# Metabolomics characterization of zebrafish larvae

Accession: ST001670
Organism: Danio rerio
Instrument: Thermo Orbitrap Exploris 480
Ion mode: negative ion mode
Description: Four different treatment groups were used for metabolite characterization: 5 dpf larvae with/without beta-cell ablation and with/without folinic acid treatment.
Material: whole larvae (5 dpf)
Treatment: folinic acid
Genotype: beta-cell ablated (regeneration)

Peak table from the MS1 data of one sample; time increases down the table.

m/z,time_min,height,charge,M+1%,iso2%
196.998,2.70,2.6e5,-,-,-
256.784,2.70,2.5e5,-,-,-
309.700,2.70,2.1e5,-,-,-
290.143,2.70,2.1e5,-,-,-
391.285,2.70,2.1e5,1,29,-
301.683,2.70,2.0e5,-,-,-
325.083,2.70,1.8e5,-,-,-
229.108,2.70,1.7e5,-,-,-
181.842,2.70,1.7e5,-,-,-
871.531,2.70,1.5e5,1,48,-
384.185,2.70,1.3e5,-,-,-
269.140,2.70,1.2e5,-,-,-
343.122,2.70,1.2e5,-,-,-
179.844,2.70,1.2e5,-,-,-
201.040,2.70,1.1e5,-,-,-
239.033,2.70,1.0e5,-,-,-
305.679,2.70,9.5e4,-,-,-
409.117,2.70,9.4e4,-,-,-
296.962,2.70,8.6e4,-,-,-
298.959,2.70,8.4e4,-,-,-
345.155,2.70,7.5e4,-,-,-
461.076,2.70,6.4e4,-,-,-
158.893,2.70,6.2e4,-,-,-
167.028,2.71,3.2e5,-,-,-
384.102,2.71,1.3e5,-,-,-
145.087,2.71,1.2e5,-,-,-
336.128,2.71,8.3e4,-,-,-
174.086,2.71,7.8e4,-,-,-
176.850,2.71,7.5e4,-,-,-
521.275,2.71,6.5e4,-,-,-
147.019,2.71,6.4e4,-,-,-
336.149,2.72,4.4e5,1,15,-
157.087,2.72,3.1e5,-,-,-
278.107,2.72,2.4e5,-,-,-
283.244,2.72,8.8e4,-,-,-
346.133,2.72,8.7e4,-,-,-
283.285,2.72,8.2e4,-,-,-
411.114,2.72,6.6e4,-,-,-
251.129,2.72,6.1e4,-,-,-
397.114,2.73,4.4e5,1,22,-
216.981,2.73,4.0e5,-,-,-
264.935,2.73,3.5e5,-,-,-
266.933,2.73,3.3e5,-,-,-
519.260,2.73,2.9e5,1,25,-
519.202,2.73,2.8e5,1,39,-
507.203,2.73,2.3e5,1,34,-
226.021,2.73,2.2e5,-,-,-
387.145,2.73,2.0e5,-,-,-
334.133,2.73,2.0e5,-,-,-
187.134,2.73,1.9e5,-,-,-
299.187,2.73,1.4e5,-,-,-
301.166,2.73,1.2e5,-,-,-
123.045,2.73,1.1e5,-,-,-
322.133,2.73,1.1e5,-,-,-
298.941,2.73,1.1e5,-,-,-
382.169,2.73,7.3e4,-,-,-
184.001,2.74,3.3e5,-,-,-
183.502,2.74,2.9e5,-,-,-
165.056,2.74,2.3e5,-,-,-
310.097,2.74,2.1e5,-,-,-
165.019,2.74,2.1e5,-,-,-
392.084,2.74,2.1e5,-,-,-
292.094,2.74,1.5e5,-,-,-
300.939,2.74,1.3e5,-,-,-
243.124,2.74,1.1e5,-,-,-
196.536,2.74,1.1e5,-,-,-
313.050,2.74,1.0e5,-,-,-
214.029,2.74,8.6e4,-,-,-
270.117,2.74,8.6e4,-,-,-
138.050,2.74,8.1e4,-,-,-
147.947,2.74,7.9e4,-,-,-
368.012,2.74,6.9e4,-,-,-
384.061,2.74,6.2e4,-,-,-
213.026,2.74,6.0e4,-,-,-
189.077,2.75,1.9e5,-,-,-
117.092,2.75,1.9e5,-,-,-
187.098,2.75,1.0e5,-,-,-
199.098,2.76,6.1e5,-,-,-
117.046,2.76,5.8e5,-,-,-
186.067,2.76,3.3e5,-,-,-
247.003,2.76,1.7e5,-,-,-
172.528,2.76,1.4e5,-,-,-
347.207,2.76,1.0e5,-,-,-
143.483,2.76,1.0e5,-,-,-
197.082,2.76,9.5e4,-,-,-
205.867,2.76,9.5e4,-,-,-
146.908,2.76,8.8e4,-,-,-
269.049,2.76,8.4e4,-,-,-
229.145,2.78,6.3e5,1,11,-
275.150,2.78,3.6e5,-,-,-
265.110,2.78,3.5e5,2,29,-
183.103,2.78,3.4e5,-,-,-
192.034,2.78,2.9e5,-,-,-
260.780,2.78,2.6e5,-,-,-
311.071,2.78,2.6e5,-,-,-
269.746,2.78,2.4e5,-,-,-
286.969,2.78,2.1e5,-,-,-
188.002,2.78,1.7e5,-,-,-
545.279,2.78,1.7e5,1,30,-
211.134,2.78,1.7e5,-,-,-
255.124,2.78,1.6e5,-,-,-
273.053,2.78,1.5e5,-,-,-
265.750,2.78,1.5e5,-,-,-
287.150,2.78,1.3e5,-,-,-
316.991,2.78,1.3e5,-,-,-
216.124,2.78,1.2e5,-,-,-
329.107,2.78,1.1e5,-,-,-
127.004,2.78,1.1e5,-,-,-
285.171,2.78,1.1e5,-,-,-
288.128,2.78,1.0e5,-,-,-
332.117,2.78,1.0e5,-,-,-
531.227,2.78,9.1e4,-,-,-
271.744,2.78,8.9e4,-,-,-
331.140,2.78,8.0e4,-,-,-
405.249,2.78,7.7e4,-,-,-
200.031,2.78,7.6e4,-,-,-
473.276,2.78,7.3e4,-,-,-
404.175,2.78,7.1e4,-,-,-
165.979,2.78,6.7e4,-,-,-
340.143,2.78,6.6e4,-,-,-
267.748,2.79,3.5e5,-,-,-
224.060,2.79,2.5e5,-,-,-
153.086,2.79,1.5e5,-,-,-
216.012,2.79,1.4e5,-,-,-
112.015,2.79,1.4e5,-,-,-
310.133,2.79,1.2e5,-,-,-
273.134,2.79,1.2e5,-,-,-
379.252,2.79,1.1e5,-,-,-
344.117,2.79,1.0e5,-,-,-
178.027,2.79,9.9e4,-,-,-
303.138,2.79,8.7e4,-,-,-
389.218,2.79,8.2e4,-,-,-
304.660,2.79,7.4e4,-,-,-
287.036,2.79,6.2e4,-,-,-
294.062,2.80,3.7e5,-,-,-
364.122,2.80,2.6e5,-,-,-
267.976,2.80,2.5e5,-,-,-
250.075,2.80,2.2e5,-,-,-
537.213,2.80,2.1e5,-,-,-
300.157,2.80,2.1e5,-,-,-
92.727,2.80,1.7e5,-,-,-
241.108,2.80,1.5e5,-,-,-
773.534,2.80,1.5e5,1,52,-
170.082,2.80,1.5e5,-,-,-
897.549,2.80,1.1e5,1,45,-
220.055,2.80,1.1e5,-,-,-
339.145,2.80,8.8e4,-,-,-
419.229,2.80,8.7e4,-,-,-
461.275,2.80,7.2e4,-,-,-
343.162,2.80,6.7e4,-,-,-
227.073,2.80,6.1e4,-,-,-
399.145,2.81,4.8e5,1,25,-
173.118,2.81,4.3e5,-,-,-
104.025,2.81,4.2e5,-,-,-
309.280,2.81,4.1e5,1,21,-
475.066,2.81,3.4e5,-,-,-
319.140,2.81,3.1e5,-,-,-
241.073,2.81,2.6e5,-,-,-
265.978,2.81,2.6e5,-,-,-
130.931,2.81,2.4e5,-,-,-
212.835,2.81,2.2e5,-,-,-
246.073,2.81,2.2e5,-,-,-
168.041,2.81,1.7e5,-,-,-
550.278,2.81,1.5e5,-,-,-
276.128,2.81,1.3e5,-,-,-
216.830,2.81,1.3e5,-,-,-
391.197,2.81,1.2e5,-,-,-
472.114,2.81,1.0e5,-,-,-
477.250,2.81,1.0e5,-,-,-
182.004,2.81,1.0e5,-,-,-
406.154,2.81,1.0e5,-,-,-
271.155,2.81,9.6e4,-,-,-
226.145,2.81,8.8e4,-,-,-
375.202,2.81,8.3e4,-,-,-
313.636,2.81,8.1e4,-,-,-
156.041,2.81,6.9e4,-,-,-
77.015,2.81,6.8e4,-,-,-
477.590,2.81,6.6e4,-,-,-
106.986,2.81,6.3e4,-,-,-
489.083,2.81,6.3e4,-,-,-
105.038,2.81,5.9e4,-,-,-
238.076,2.82,6.2e5,-,-,-
264.091,2.82,6.1e5,1,14,-
251.059,2.82,5.2e5,-,-,-
265.075,2.82,3.5e5,-,-,-
280.119,2.82,3.5e5,-,-,-
214.833,2.82,2.8e5,-,-,-
378.069,2.82,2.7e5,-,-,-
222.028,2.82,2.7e5,-,-,-
591.353,2.82,2.5e5,1,37,-
204.104,2.82,2.0e5,-,-,-
297.057,2.82,2.0e5,-,-,-
248.060,2.82,1.8e5,-,-,-
189.528,2.82,1.7e5,-,-,-
593.370,2.82,1.6e5,-,-,-
378.168,2.82,1.6e5,-,-,-
236.093,2.82,1.6e5,-,-,-
233.030,2.82,1.4e5,-,-,-
200.056,2.82,1.4e5,-,-,-
224.026,2.82,1.2e5,-,-,-
577.150,2.82,1.2e5,-,-,-
237.088,2.82,1.1e5,-,-,-
312.628,2.82,1.1e5,-,-,-
169.087,2.82,1.0e5,-,-,-
257.102,2.82,1.0e5,-,-,-
445.244,2.82,1.0e5,-,-,-
257.140,2.82,1.0e5,-,-,-
259.099,2.82,9.7e4,-,-,-
231.160,2.82,6.9e4,-,-,-
419.265,2.82,6.5e4,-,-,-
214.145,2.83,6.4e5,-,-,-
185.082,2.83,6.3e5,1,12,-
255.078,2.83,4.7e5,-,-,-
343.149,2.83,3.5e5,2,34,-
217.108,2.83,3.0e5,-,-,-
413.182,2.83,2.0e5,-,-,-
444.123,2.83,1.9e5,-,-,-
447.260,2.83,1.7e5,-,-,-
132.929,2.83,1.4e5,-,-,-
286.204,2.83,1.2e5,-,-,-
225.077,2.83,1.2e5,-,-,-
405.213,2.83,1.0e5,-,-,-
390.138,2.83,8.3e4,-,-,-
139.004,2.83,6.2e4,-,-,-
171.030,2.83,6.1e4,-,-,-
193.035,2.84,4.6e5,-,-,-
286.003,2.84,3.8e5,-,-,-
228.084,2.84,3.3e5,2,24,-
97.029,2.84,3.1e5,-,-,-
271.039,2.84,2.7e5,-,-,-
296.096,2.84,2.4e5,-,-,-
297.088,2.84,1.9e5,-,-,-
578.134,2.84,1.6e5,-,-,-
457.174,2.84,1.1e5,-,-,-
245.103,2.84,1.1e5,-,-,-
200.104,2.84,1.0e5,-,-,-
201.113,2.84,1.0e5,-,-,-
377.218,2.84,8.1e4,-,-,-
352.043,2.84,7.2e4,-,-,-
342.141,2.86,4.3e5,2,36,-
114.936,2.86,3.1e5,-,-,-
529.285,2.86,2.8e5,-,-,-
589.338,2.86,2.7e5,1,41,-
322.123,2.86,2.1e5,-,-,-
157.051,2.86,2.0e5,-,-,-
252.091,2.86,1.8e5,-,-,-
116.934,2.86,1.5e5,-,-,-
528.783,2.86,1.5e5,-,-,-
389.029,2.86,1.1e5,-,-,-
225.796,2.86,1.1e5,-,-,-
331.158,2.86,9.4e4,-,-,-
300.629,2.86,8.4e4,-,-,-
89.941,2.86,7.7e4,-,-,-
259.119,2.86,7.3e4,-,-,-
445.121,2.86,6.4e4,-,-,-
529.786,2.87,5.9e5,-,-,-
123.902,2.87,5.5e5,-,-,-
206.082,2.87,5.3e5,-,-,-
267.056,2.87,5.1e5,-,-,-
282.081,2.87,3.7e5,-,-,-
113.024,2.87,2.9e5,-,-,-
202.108,2.87,2.4e5,-,-,-
75.009,2.87,2.3e5,-,-,-
125.900,2.87,2.1e5,-,-,-
192.067,2.87,2.0e5,-,-,-
230.013,2.87,1.7e5,-,-,-
223.798,2.87,1.4e5,-,-,-
221.800,2.87,9.8e4,-,-,-
284.944,2.88,5.6e5,-,-,-
282.946,2.88,5.6e5,-,-,-
276.074,2.88,3.5e5,-,-,-
358.670,2.88,2.3e5,2,57,-
103.004,2.88,2.3e5,-,-,-
375.143,2.88,2.3e5,-,-,-
211.098,2.88,2.1e5,-,-,-
301.636,2.88,2.0e5,-,-,-
554.288,2.88,1.8e5,-,-,-
299.621,2.88,1.8e5,-,-,-
319.176,2.88,1.7e5,-,-,-
171.066,2.88,1.7e5,-,-,-
329.081,2.88,1.4e5,-,-,-
403.140,2.88,1.4e5,-,-,-
290.644,2.88,1.3e5,-,-,-
232.029,2.88,1.2e5,-,-,-
307.031,2.88,1.1e5,-,-,-
313.120,2.88,1.0e5,-,-,-
274.112,2.88,9.1e4,-,-,-
215.092,2.88,9.0e4,-,-,-
373.093,2.88,8.8e4,-,-,-
177.063,2.88,7.6e4,-,-,-
411.202,2.88,7.3e4,-,-,-
213.077,2.88,6.4e4,-,-,-
266.103,2.89,6.7e5,-,-,-
514.284,2.89,6.5e5,1,24,-
308.117,2.89,5.9e5,-,-,-
489.180,2.89,5.6e5,1,29,-
493.244,2.89,5.5e5,1,30,-
600.329,2.89,5.5e5,1,32,-
85.030,2.89,5.5e5,-,-,-
597.304,2.89,4.9e5,1,29,-
563.347,2.89,4.7e5,-,-,-
632.347,2.89,4.7e5,1,29,-
446.139,2.89,4.5e5,1,19,-
571.289,2.89,4.4e5,1,33,-
475.164,2.89,4.3e5,1,29,-
595.289,2.89,4.3e5,1,31,-
356.098,2.89,4.2e5,-,-,-
760.513,2.89,4.1e5,1,36,-
459.098,2.89,3.7e5,-,-,-
837.545,2.89,3.4e5,-,-,-
283.636,2.89,3.1e5,-,-,-
522.284,2.89,3.0e5,-,-,-
535.316,2.89,2.8e5,-,-,-
276.628,2.89,2.5e5,-,-,-
306.055,2.89,2.2e5,-,-,-
160.025,2.89,2.2e5,-,-,-
206.046,2.89,2.2e5,-,-,-
163.025,2.89,2.2e5,-,-,-
261.134,2.89,2.1e5,-,-,-
162.023,2.89,2.1e5,-,-,-
403.197,2.89,2.1e5,-,-,-
344.157,2.89,2.0e5,2,42,-
585.330,2.89,2.0e5,-,-,-
327.233,2.89,1.9e5,-,-,-
509.300,2.89,1.9e5,-,-,-
177.040,2.89,1.9e5,-,-,-
602.302,2.89,1.8e5,-,-,-
345.165,2.89,1.8e5,-,-,-
333.174,2.89,1.8e5,-,-,-
397.114,2.89,1.7e5,-,-,-
580.361,2.89,1.6e5,-,-,-
606.334,2.89,1.6e5,-,-,-
180.034,2.89,1.6e5,-,-,-
476.278,2.89,1.5e5,-,-,-
212.039,2.89,1.5e5,-,-,-
595.385,2.89,1.4e5,-,-,-
559.315,2.89,1.4e5,-,-,-
441.213,2.89,1.3e5,-,-,-
526.257,2.89,1.2e5,-,-,-
215.050,2.89,1.2e5,-,-,-
312.113,2.89,1.2e5,-,-,-
417.213,2.89,1.1e5,-,-,-
436.283,2.89,1.1e5,-,-,-
279.233,2.89,9.9e4,-,-,-
443.092,2.89,9.6e4,-,-,-
424.118,2.89,9.5e4,-,-,-
500.277,2.89,9.1e4,-,-,-
389.182,2.89,9.0e4,-,-,-
367.296,2.89,8.2e4,-,-,-
787.533,2.89,7.5e4,-,-,-
137.024,2.89,7.4e4,-,-,-
391.234,2.89,7.3e4,-,-,-
417.156,2.89,7.2e4,-,-,-
478.294,2.89,7.2e4,-,-,-
849.548,2.89,6.4e4,-,-,-
461.114,2.90,6.7e5,1,25,-
586.314,2.90,6.5e5,1,31,-
607.349,2.90,5.1e5,1,41,-
540.331,2.90,4.9e5,1,30,-
611.379,2.90,4.4e5,1,40,-
564.329,2.90,4.1e5,1,33,-
578.346,2.90,3.4e5,1,31,-
352.154,2.90,3.4e5,-,-,-
591.317,2.90,3.2e5,1,42,-
554.346,2.90,3.1e5,1,28,-
487.082,2.90,3.1e5,-,-,-
266.016,2.90,2.7e5,-,-,-
459.141,2.90,2.6e5,-,-,-
566.347,2.90,2.4e5,-,-,-
605.333,2.90,2.3e5,-,-,-
407.218,2.90,2.1e5,-,-,-
452.278,2.90,2.0e5,-,-,-
745.383,2.90,1.9e5,-,-,-
277.122,2.90,1.8e5,-,-,-
538.311,2.90,1.4e5,-,-,-
543.244,2.90,1.2e5,-,-,-
741.902,2.90,1.2e5,2,66,-
348.157,2.90,1.1e5,-,-,-
432.677,2.90,1.1e5,-,-,-
275.620,2.90,7.9e4,-,-,-
433.244,2.90,7.9e4,-,-,-
447.166,2.90,7.8e4,-,-,-
269.621,2.90,7.6e4,-,-,-
159.894,2.90,7.3e4,-,-,-
322.105,2.90,7.2e4,-,-,-
95.025,2.91,3.5e5,-,-,-
210.044,2.91,7.3e4,-,-,-
352.656,2.91,7.0e4,-,-,-
87.009,2.92,1.8e5,-,-,-
178.060,2.92,1.1e5,-,-,-
481.246,2.92,8.5e4,-,-,-
467.230,2.92,6.1e4,-,-,-
362.101,2.93,4.2e5,1,16,31
172.098,2.93,4.0e5,-,-,-
386.146,2.93,4.0e5,1,17,-
280.086,2.93,1.5e5,-,-,-
109.986,2.93,1.5e5,-,-,-
230.071,2.93,1.4e5,2,33,-
720.897,2.93,1.1e5,1,41,-
321.046,2.93,9.0e4,-,-,-
